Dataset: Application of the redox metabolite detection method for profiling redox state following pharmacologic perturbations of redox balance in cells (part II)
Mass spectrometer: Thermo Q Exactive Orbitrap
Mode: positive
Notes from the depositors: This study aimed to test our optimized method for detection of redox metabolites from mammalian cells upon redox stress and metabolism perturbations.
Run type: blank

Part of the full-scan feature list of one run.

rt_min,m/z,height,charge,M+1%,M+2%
9.47,261.121,6.5e4,-,-,-
9.47,257.153,5.0e4,-,-,-
9.47,212.164,4.7e4,-,-,-
9.47,360.362,4.7e4,-,-,-
9.50,210.998,1.4e5,-,-,-
9.50,139.018,9.0e4,-,-,-
9.50,202.069,8.7e4,-,-,-
9.50,167.034,8.2e4,-,-,-
9.50,177.091,5.3e4,-,-,-
9.50,197.154,4.6e4,-,-,-
9.54,280.105,6.0e4,-,-,-
9.54,113.060,4.6e4,-,-,-
9.58,226.159,4.8e4,-,-,-
9.61,232.979,1.0e5,-,-,-
9.61,212.106,5.9e4,-,-,-
9.65,364.136,4.7e4,-,-,-
9.69,203.223,1.6e5,-,-,-
9.69,146.165,9.8e4,-,-,-
9.69,139.018,9.3e4,-,-,-
9.69,212.087,5.4e4,-,-,-
9.69,254.994,4.6e4,-,-,-
9.72,170.129,7.3e4,-,-,-
9.72,190.050,6.4e4,-,-,-
9.72,582.273,5.6e4,-,-,-
9.72,620.436,5.1e4,-,-,-
9.76,136.950,9.3e4,-,-,-
9.76,260.912,8.7e4,-,-,-
9.76,153.993,5.5e4,-,-,-
9.76,278.202,5.1e4,-,-,-
9.79,186.944,2.4e5,-,-,-
9.83,136.105,4.9e4,-,-,-
9.87,141.051,6.0e4,-,-,-
9.87,212.085,5.8e4,-,-,-
9.98,195.974,6.1e4,-,-,-
10.01,226.936,1.3e5,-,-,-
10.01,154.948,7.9e4,-,-,-
10.05,123.040,3.7e5,-,-,-
10.05,202.922,2.7e5,-,-,-
10.05,120.972,1.1e5,-,-,-
10.05,203.956,6.1e4,-,-,-
